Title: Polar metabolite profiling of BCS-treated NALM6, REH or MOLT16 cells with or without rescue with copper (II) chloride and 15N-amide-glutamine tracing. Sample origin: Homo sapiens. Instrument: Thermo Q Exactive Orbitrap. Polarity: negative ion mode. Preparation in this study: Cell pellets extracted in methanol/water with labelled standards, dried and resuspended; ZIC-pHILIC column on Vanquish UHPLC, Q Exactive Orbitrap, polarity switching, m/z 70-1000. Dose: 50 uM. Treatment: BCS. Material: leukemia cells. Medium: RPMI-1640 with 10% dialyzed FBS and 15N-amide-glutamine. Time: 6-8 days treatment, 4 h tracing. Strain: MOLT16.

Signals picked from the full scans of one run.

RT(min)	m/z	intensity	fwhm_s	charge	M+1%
0.56	94.981	3.9e6	8	-	-
0.78	94.981	3.9e6	12	-	-
0.91	94.981	4.0e6	9	-	-
1.68	885.552	4.3e6	13	1	53
1.73	325.185	2.5e6	13	-	-
1.81	255.234	1.1e7	13	1	18
1.81	283.265	6.9e6	13	1	21
1.81	847.002	6.3e6	10	1	39
1.81	94.981	4.6e6	52	-	-
1.81	820.573	2.6e6	54	-	-
1.88	422.997	1.1e8	19	1	19
1.88	379.007	1.0e8	17	1	17
1.88	226.019	3.2e7	20	1	10
1.88	153.998	2.2e7	34	-	-
1.88	333.014	1.3e7	19	1	14
1.88	306.986	9.9e6	19	1	13
1.88	350.976	6.2e6	18	1	13
1.88	242.014	5.7e6	19	1	11
1.88	293.177	4.3e6	15	1	17
1.88	152.990	2.4e6	31	-	-
1.88	332.007	2.3e6	13	-	-
2.00	547.965	4.5e6	12	1	24
2.27	94.981	4.8e6	43	-	-
2.41	646.987	2.4e6	18	1	30
2.44	155.987	8.5e6	9	1	6
2.44	199.977	2.3e6	9	1	7
2.47	135.058	2.5e7	7	1	8
2.66	94.981	4.4e6	7	-	-
2.71	170.003	4.9e6	16	1	8
2.81	446.972	6.0e6	43	-	-
2.86	259.031	3.4e6	30	-	-
2.93	109.042	3.0e6	6	-	-
3.30	410.961	8.4e6	16	1	16
3.31	169.993	4.5e6	61	-	-
3.31	167.995	3.2e6	15	1	6
3.31	179.997	2.7e6	84	-	-
3.33	170.011	3.2e6	19	-	-
3.33	135.058	2.6e6	35	-	-
3.43	178.993	3.7e7	87	-	-
3.45	458.910	2.3e7	30	1	19
3.45	365.975	1.1e7	25	1	16
3.45	222.983	8.5e6	4	-	-
3.45	381.971	4.9e6	15	-	-
3.45	150.003	3.5e6	55	-	-
3.45	124.993	3.4e6	16	-	-
3.45	396.999	2.4e6	4	1	16
3.50	111.010	2.5e6	7	-	-
3.50	101.025	2.3e6	6	-	-
3.55	142.965	4.6e6	7	1	7
3.57	427.940	4.1e7	19	-	-
3.57	129.021	3.2e7	12	1	6
3.57	148.996	2.5e7	93	-	-
3.57	338.958	1.4e7	12	-	-
3.57	94.981	5.2e6	75	-	-
3.57	124.996	4.7e6	13	-	-
3.57	101.025	3.7e6	9	-	-
3.57	170.959	2.4e6	49	1	6
3.60	138.988	1.0e7	7	-	-
3.65	121.001	5.5e6	145	-	-
3.65	99.009	3.4e6	13	-	-
3.67	184.962	7.2e7	61	1	7
3.67	169.993	1.5e7	7	-	-
3.67	228.952	1.3e7	45	-	-
3.69	382.948	3.3e6	41	-	-
3.69	126.970	1.5e7	57	1	6
3.69	142.965	5.2e6	45	-	-
3.69	156.960	3.5e6	55	-	-
3.69	155.968	2.5e6	48	-	-
3.72	426.938	2.3e8	19	-	-
3.72	428.933	2.8e7	19	1	15
3.72	292.965	1.4e7	20	-	-
3.72	136.006	2.3e6	36	-	-
3.79	154.965	3.7e7	65	-	-
3.79	123.010	3.6e6	52	-	-
3.82	110.993	3.0e7	15	-	-
3.86	257.870	3.0e6	9	-	-
3.89	110.993	3.9e7	9	-	-
3.91	167.006	5.1e6	46	-	-
3.91	258.095	3.7e6	3	-	-
3.96	153.994	8.7e6	22	1	14
4.01	94.996	2.9e6	7	-	-
4.03	124.000	4.6e6	17	-	-
4.03	289.954	4.1e6	45	-	-
4.03	106.997	3.7e6	14	-	-
4.11	110.993	5.0e7	9	-	-
4.11	154.986	8.6e6	28	-	-
4.11	155.994	7.1e6	20	-	-
4.11	306.967	2.4e6	8	-	-
4.13	153.994	1.0e7	10	-	-
4.15	258.979	9.1e6	29	-	-
4.15	822.911	5.5e6	38	-	-
4.15	106.997	4.6e6	13	-	-
4.15	138.970	2.7e6	43	-	-
4.20	257.870	7.6e6	6	-	-
4.20	87.885	7.3e6	16	-	-
4.20	87.884	2.7e6	16	-	-
4.23	321.985	3.9e6	4	-	-
4.25	200.014	2.4e6	32	-	-
4.27	82.996	2.8e6	43	-	-
4.30	123.996	4.0e6	35	-	-
4.32	153.994	1.1e7	10	-	-
4.32	394.924	2.7e6	13	-	-
4.35	94.996	3.5e6	22	-	-
4.37	394.763	3.3e6	15	-	-
4.37	153.990	2.7e6	9	-	-
4.39	306.967	3.0e6	10	-	-
4.40	258.088	4.3e6	7	-	-
4.42	110.993	6.2e7	19	-	-
4.44	822.912	6.7e6	6	-	-
4.44	123.996	6.1e6	59	-	-
4.44	205.975	3.6e6	29	-	-
4.47	135.988	8.7e6	54	-	-
4.47	87.997	4.3e6	10	-	-
4.47	394.751	4.0e6	9	-	-
4.47	173.008	3.0e6	36	-	-
4.47	155.978	2.3e6	41	-	-
4.49	395.175	4.8e6	29	-	-
4.52	257.877	3.8e6	10	-	-
4.54	258.095	8.3e6	1	-	-
4.54	229.999	2.6e6	6	-	-
4.54	178.988	2.3e6	13	-	-
4.59	258.979	1.3e7	22	-	-
4.59	154.986	1.0e7	49	-	-
4.61	110.993	7.0e7	14	-	-
4.61	184.024	2.7e6	14	-	-
4.61	395.181	2.4e6	6	-	-
4.64	153.990	2.3e6	19	-	-
4.64	229.975	2.2e6	8	-	-
4.66	124.996	1.4e7	117	-	-
4.66	138.970	2.7e6	20	-	-
4.69	107.993	9.5e6	117	-	-
4.69	197.482	6.4e6	23	-	-
4.69	261.991	3.0e6	25	-	-
4.71	174.985	2.2e7	99	-	-
4.71	257.872	1.1e7	10	-	-
4.71	197.978	4.5e6	12	-	-
4.71	176.985	2.8e6	54	-	-
4.71	140.992	2.3e6	20	-	-
4.73	394.752	4.4e6	5	-	-
4.73	193.009	1.6e7	106	-	-
4.73	124.000	9.3e6	45	-	-
4.73	177.980	4.9e6	100	-	-
4.73	87.997	3.8e6	13	-	-
4.73	321.985	3.3e6	4	-	-
4.76	201.993	1.0e7	94	-	-
4.76	257.869	6.6e6	7	-	-
4.78	155.978	2.9e6	17	-	-
4.78	129.021	2.3e6	10	-	-
4.81	257.952	2.6e6	13	-	-
4.81	82.996	2.4e6	7	-	-
4.83	229.017	2.9e6	6	-	-
4.83	198.015	2.6e6	16	-	-
4.83	138.944	2.2e6	23	-	-
4.85	277.976	7.6e6	91	-	-
4.85	257.869	7.5e6	3	1	23
4.85	164.990	5.6e6	210	-	-
4.85	197.978	5.2e6	43	-	-
4.87	395.008	2.6e6	19	-	-
4.88	139.991	3.2e7	64	-	-
4.88	135.988	9.3e6	62	-	-
4.88	175.011	7.5e6	103	-	-
4.88	200.014	3.5e6	16	-	-
4.88	262.989	3.3e6	4	-	-
4.88	277.990	2.9e6	20	-	-
4.88	335.017	2.8e6	14	-	-
4.88	258.025	2.7e6	9	-	-
4.90	258.095	1.0e7	3	-	-
4.90	275.973	7.6e6	88	-	-
4.90	201.003	6.0e6	83	-	-
4.90	111.996	4.8e6	85	-	-
4.90	395.179	4.2e6	3	-	-
4.90	138.993	4.2e6	28	-	-
4.90	234.986	3.7e6	30	-	-
4.90	207.983	3.0e6	22	-	-
4.90	229.999	2.8e6	12	-	-
4.90	189.980	2.7e6	16	-	-
4.93	196.980	3.7e7	100	-	-
4.93	170.996	1.3e7	106	-	-
4.93	229.960	7.8e6	23	-	-
4.93	87.997	5.3e6	7	-	-
4.93	138.944	2.3e6	10	-	-
4.95	257.956	3.4e6	23	-	-
4.95	225.998	4.7e6	22	-	-
4.95	228.009	2.4e6	33	-	-
4.98	106.997	6.0e6	20	-	-
4.98	394.751	4.6e6	5	-	-
4.98	154.998	4.4e6	17	-	-
4.98	258.028	3.0e6	7	-	-
4.98	168.047	2.9e6	42	-	-
5.00	257.869	7.7e6	5	-	-
5.02	226.009	6.7e6	77	-	-
5.02	395.173	6.0e6	8	1	22
5.02	123.988	4.0e6	110	-	-
5.02	82.996	2.3e6	19	-	-
5.04	394.764	4.0e6	6	-	-
5.05	110.993	7.1e7	26	-	-
5.05	94.996	5.2e6	46	-	-
5.07	350.976	1.9e8	99	-	-
5.07	153.994	1.3e7	16	-	-
5.07	258.096	6.4e6	8	-	-
5.07	112.989	5.7e6	20	-	-
5.10	260.988	3.5e7	97	-	-
5.10	258.092	1.3e7	42	-	-
5.10	228.979	9.6e6	84	-	-
5.10	198.003	4.5e6	61	-	-
5.10	202.988	3.4e6	87	-	-
5.10	241.975	2.9e6	13	-	-
5.11	227.006	2.3e7	96	-	-
5.11	395.180	4.4e6	6	-	-
5.12	217.987	1.5e7	93	-	-
5.12	172.024	1.2e7	91	-	-
5.12	261.996	5.6e6	59	-	-
5.12	212.019	3.4e6	64	-	-
5.12	353.975	3.3e6	9	-	-
5.12	175.983	2.9e6	12	-	-
5.12	229.975	2.7e6	8	-	-
5.12	140.992	2.5e6	22	-	-
5.14	258.979	9.9e6	16	-	-
5.14	154.986	8.7e6	6	-	-
5.14	256.975	6.7e6	42	-	-
5.14	164.019	4.0e6	52	-	-
5.14	258.028	2.7e6	10	-	-
5.14	138.944	2.6e6	13	-	-
5.17	155.994	1.6e7	96	-	-
5.17	139.987	5.7e6	85	-	-
5.17	258.008	4.2e6	23	-	-
5.17	167.006	3.0e6	13	-	-
5.17	257.952	3.0e6	6	-	-
5.17	257.935	2.8e6	8	-	-
5.19	394.752	4.5e6	8	-	-
5.19	307.990	8.0e7	97	-	-
5.19	155.002	2.7e7	96	-	-
5.19	216.980	1.3e7	91	-	-
5.19	124.000	1.1e7	61	-	-
5.19	199.984	1.0e7	97	-	-
5.19	277.996	5.0e6	52	-	-
5.19	207.983	3.3e6	35	-	-
5.19	321.985	3.1e6	7	-	-
5.19	261.990	2.5e6	16	-	-
5.22	110.993	7.0e7	10	-	-
5.22	257.993	2.1e7	41	-	-
5.22	204.980	1.1e7	88	-	-
5.22	394.987	1.1e7	38	-	-
5.22	243.986	3.5e6	39	-	-
5.22	184.024	3.4e6	35	-	-
5.22	199.992	3.0e6	6	-	-
5.24	301.012	7.4e6	96	-	-
5.24	308.991	9.7e6	63	1	17
5.24	185.970	6.0e6	78	-	-
5.24	206.991	4.0e6	42	-	-
5.24	277.990	3.7e6	5	-	-
5.24	235.978	3.7e6	62	-	-
5.24	307.004	3.6e6	59	-	-
5.24	395.008	3.1e6	23	-	-
5.24	229.999	2.8e6	5	-	-
5.24	260.969	2.6e6	7	-	-
5.26	153.998	3.7e8	100	-	-
5.26	396.960	2.3e8	84	-	-
5.26	394.931	7.3e6	52	-	-
5.26	87.997	5.1e6	12	-	-
5.26	394.763	4.6e6	12	1	24
5.26	257.939	3.2e6	9	-	-
5.26	154.996	2.6e6	7	-	-
5.29	352.971	1.7e7	90	-	-
5.29	262.983	4.2e6	9	-	-
5.29	352.982	4.2e6	6	-	-
5.31	257.876	7.8e6	10	-	-
5.31	138.988	5.4e8	104	1	7
5.31	122.993	7.0e7	113	-	-
5.31	231.983	3.2e7	90	1	16
5.31	213.993	2.8e7	106	-	-
5.31	212.985	8.3e6	96	-	-
5.31	162.003	8.1e6	93	-	-
5.31	189.993	5.9e6	87	-	-
5.31	225.998	5.3e6	29	-	-
5.31	168.047	2.8e6	19	-	-
5.31	175.487	2.7e6	12	-	-
5.33	261.214	4.0e6	101	-	-
5.34	257.996	2.9e7	96	-	-
5.34	215.995	7.8e6	103	-	-
5.34	134.009	5.7e6	74	-	-
5.34	258.088	5.0e6	4	-	-
5.34	307.004	3.5e6	14	-	-
5.36	232.974	3.5e7	99	-	-
5.36	257.964	1.0e7	87	-	-
5.36	201.022	5.0e6	90	-	-
5.36	201.998	2.5e6	9	-	-
5.39	87.997	4.6e6	6	-	-
5.39	215.988	3.4e6	25	-	-
5.41	273.977	7.4e7	100	-	-
5.41	233.982	3.1e7	94	-	-
5.41	205.988	2.8e7	100	-	-
5.41	245.982	1.7e7	95	1	14
5.41	168.985	1.3e7	116	-	-
5.41	153.994	1.2e7	12	-	-
5.41	171.989	9.3e6	87	-	-
5.41	124.988	4.0e6	93	-	-
5.41	154.998	3.1e6	6	-	-
5.41	155.978	2.9e6	25	-	-
5.43	394.924	2.4e6	16	-	-
5.43	306.986	6.3e8	97	-	-
5.43	197.988	2.0e8	112	1	8
5.43	169.993	1.8e8	100	-	-
5.43	110.993	7.8e7	19	-	-
5.43	257.960	5.4e6	29	-	-
5.43	234.970	4.1e6	17	-	-
5.43	218.991	2.4e6	12	-	-
5.46	351.979	2.8e7	99	-	-
5.46	199.011	2.5e7	101	-	-
5.46	203.996	1.1e7	100	-	-
5.46	151.982	9.5e6	100	-	-
5.48	260.993	3.0e7	82	-	-
5.48	305.971	6.0e6	91	-	-
5.48	257.982	3.8e9	103	1	14
5.48	152.990	2.3e8	114	-	-
5.48	261.981	2.8e7	100	-	-
5.48	242.983	2.6e7	91	-	-
5.48	230.982	1.4e7	72	-	-
5.48	171.016	8.9e6	90	-	-
5.48	395.174	6.8e6	31	-	-
5.48	139.031	3.1e6	78	-	-
5.51	106.997	5.8e6	9	-	-
5.51	87.996	5.1e6	6	-	-
5.51	278.984	4.6e6	32	-	-
5.51	228.997	3.8e6	6	-	-
5.53	394.966	2.7e9	84	-	-
5.53	308.982	5.4e7	97	-	-
5.53	397.964	3.7e7	66	1	13
5.53	229.987	3.4e8	103	1	12
5.53	275.980	7.1e7	103	-	-
5.53	303.975	6.2e7	103	-	-
5.53	200.019	3.3e7	100	-	-
5.53	257.968	3.0e7	95	-	-
5.53	257.971	2.5e7	32	-	-
5.53	258.979	1.3e7	29	-	-
5.53	274.981	1.1e7	99	-	-
5.53	258.096	8.1e6	3	-	-
5.53	214.996	4.8e6	29	-	-
5.53	260.969	3.8e6	4	-	-
5.53	259.963	2.4e6	4	-	-
5.55	140.983	2.7e7	101	-	-
5.55	244.974	1.0e7	94	-	-
5.55	87.884	6.9e6	35	-	-
5.55	306.967	4.6e6	29	-	-
5.55	138.944	2.4e6	23	-	-
5.58	790.939	4.1e8	42	1	34
5.58	87.885	1.9e7	33	-	-
5.58	154.986	1.2e7	33	-	-
5.58	394.752	7.3e6	15	-	-
5.58	98.743	5.3e6	81	-	-
5.58	398.956	5.2e6	51	-	-
5.58	214.988	5.0e6	46	-	-
5.58	174.003	4.9e6	43	-	-
5.60	395.968	4.5e8	82	-	-
5.60	276.988	3.8e7	70	-	-
5.60	394.993	1.6e7	84	-	-
5.60	309.985	8.2e6	68	-	-
5.60	304.979	9.4e6	91	-	-
5.60	307.004	3.0e6	10	-	-
5.60	152.986	2.9e6	7	-	-
5.60	173.008	2.9e6	45	-	-
5.60	176.985	2.8e6	17	-	-
5.63	138.021	3.8e7	101	-	-
5.63	188.985	4.1e6	33	-	-
5.63	154.995	2.3e6	7	-	-
5.65	228.014	1.8e7	110	-	-
5.65	168.047	3.2e6	9	-	-
5.68	257.876	7.8e6	9	-	-
5.68	106.997	5.6e6	7	-	-
5.68	380.986	3.8e6	4	-	-
5.68	154.998	2.6e6	16	-	-
5.70	258.095	5.3e6	6	-	-
5.70	175.487	3.7e6	7	-	-
5.72	258.088	3.8e6	6	-	-
5.72	272.003	3.2e6	17	-	-
5.75	257.870	4.9e6	3	-	-
5.80	80.965	2.3e6	17	-	-
5.82	138.004	1.2e7	41	-	-
5.82	130.089	8.0e6	22	-	-
5.82	153.994	6.2e6	13	-	-
5.82	258.089	2.5e6	4	-	-
5.84	181.993	1.6e7	35	-	-
5.84	394.753	3.6e6	4	-	-
5.84	395.168	3.4e6	13	-	-
5.87	258.092	4.2e6	12	-	-
5.87	94.981	3.0e6	41	-	-
5.89	167.006	4.7e6	38	-	-
5.89	178.993	2.9e6	33	-	-
5.92	151.982	3.9e6	20	-	-
5.97	395.175	3.4e6	4	-	-
5.99	257.874	3.0e6	8	-	-
6.04	367.007	2.5e6	21	-	-
6.06	586.993	2.8e6	3	-	-
6.06	87.885	7.3e6	6	-	-
6.06	794.936	3.9e6	4	-	-
6.06	758.966	3.7e6	4	-	-
6.06	124.000	3.6e6	25	-	-
6.09	258.092	2.7e6	6	-	-
6.18	140.983	4.9e6	19	-	-
6.18	794.936	3.4e6	7	1	22
